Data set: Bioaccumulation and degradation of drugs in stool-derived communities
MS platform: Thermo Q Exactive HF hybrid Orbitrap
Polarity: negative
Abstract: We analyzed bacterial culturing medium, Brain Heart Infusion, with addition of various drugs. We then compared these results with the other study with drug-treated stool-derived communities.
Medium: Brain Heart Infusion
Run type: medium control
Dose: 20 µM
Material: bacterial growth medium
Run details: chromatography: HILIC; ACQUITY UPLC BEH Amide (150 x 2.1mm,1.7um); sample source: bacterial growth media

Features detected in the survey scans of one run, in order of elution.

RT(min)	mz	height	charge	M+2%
2.21	338.139	6.1e5	-	-
2.21	324.157	5.8e5	-	-
2.21	360.133	5.3e5	-	-
2.21	338.128	5.2e5	-	-
2.21	374.116	4.9e5	-	-
2.21	426.236	4.7e5	-	-
2.21	272.125	4.3e5	-	-
2.21	98.798	4.3e5	-	-
2.21	164.874	3.8e5	-	-
2.21	353.146	3.7e5	-	-
2.21	292.096	3.4e5	-	-
2.21	505.194	3.4e5	-	-
2.21	98.800	3.2e5	-	-
2.21	214.072	2.9e5	-	-
2.21	261.046	2.9e5	-	-
2.21	320.125	2.9e5	-	-
2.21	491.215	2.8e5	-	-
2.21	301.069	2.8e5	-	-
2.21	301.141	2.8e5	-	-
2.21	172.842	2.7e5	-	-
2.21	293.091	2.7e5	-	-
2.21	333.131	2.6e5	-	-
2.21	498.257	2.5e5	-	-
2.21	268.088	2.4e5	-	-
2.21	302.162	2.4e5	-	-
2.21	376.113	2.4e5	-	-
2.21	359.146	2.1e5	-	-
2.21	289.141	2.1e5	-	-
2.21	348.193	2.1e5	-	-
2.21	413.204	2.0e5	-	-
2.21	386.194	2.0e5	-	-
2.21	256.130	2.0e5	-	-
2.21	233.060	2.0e5	-	-
2.21	174.040	1.9e5	-	-
2.21	407.207	1.8e5	-	-
2.21	369.107	1.8e5	-	-
2.21	241.083	1.8e5	-	-
2.21	146.045	1.7e5	-	-
2.21	232.119	1.7e5	-	-
2.21	172.061	1.4e5	-	-
2.21	356.129	1.4e6	1	-
2.21	302.151	1.2e6	1	-
2.21	177.040	1.1e6	-	-
2.21	592.292	9.7e5	1	23
2.21	155.865	9.2e5	-	-
2.21	427.220	8.6e5	1	-
2.21	127.025	7.7e5	-	-
2.21	463.197	7.2e5	-	-
2.21	210.931	6.2e5	-	-
2.21	159.845	6.1e5	-	-
2.21	132.946	6.0e5	-	-
2.21	166.017	5.2e5	-	-
2.21	94.924	5.0e5	-	-
2.21	116.017	4.9e5	-	-
2.21	234.044	4.5e5	-	-
2.21	183.015	4.3e5	-	-
2.21	230.153	4.3e5	-	-
2.21	352.182	4.2e5	-	-
2.21	344.219	3.8e5	-	-
2.21	246.098	3.8e5	-	-
2.21	198.808	3.7e5	-	-
2.21	602.332	3.5e5	-	-
2.21	352.128	3.4e5	-	-
2.21	469.231	3.4e5	-	-
2.21	407.113	3.4e5	-	-
2.21	451.139	3.4e5	-	-
2.21	473.254	3.3e5	-	-
2.21	269.037	2.9e5	-	-
2.21	465.194	2.6e5	-	-
2.21	285.076	2.6e5	-	-
2.21	384.169	2.5e5	-	-
2.21	157.862	2.5e5	-	-
2.21	188.092	2.2e5	-	-
2.21	236.929	2.1e5	-	-
2.21	308.102	2.1e5	-	-
2.21	372.155	2.0e5	-	-
2.21	256.059	1.9e5	-	-
2.21	115.920	1.9e5	-	-
2.21	66.284	1.9e5	-	-
2.21	360.085	1.8e5	-	-
2.21	226.108	1.8e5	-	-
2.21	66.283	1.8e5	-	-
2.21	170.833	1.8e5	-	-
2.21	83.530	1.7e5	-	-
2.21	358.088	1.7e5	-	-
2.21	83.529	1.6e5	-	-
2.21	353.112	1.6e5	-	-
2.21	203.799	1.6e5	-	-
2.21	74.536	1.5e5	-	-
2.21	371.230	1.5e5	-	-
2.21	216.036	1.5e5	-	-
2.21	241.119	1.4e5	-	-
2.22	208.934	1.5e6	-	-
2.22	153.868	1.4e6	-	-
2.22	380.141	1.2e6	-	-
2.22	162.800	1.1e6	-	-
2.22	687.421	8.1e5	1	-
2.22	162.879	7.2e5	-	-
2.22	482.298	4.9e5	-	-
2.22	227.033	4.4e5	-	-
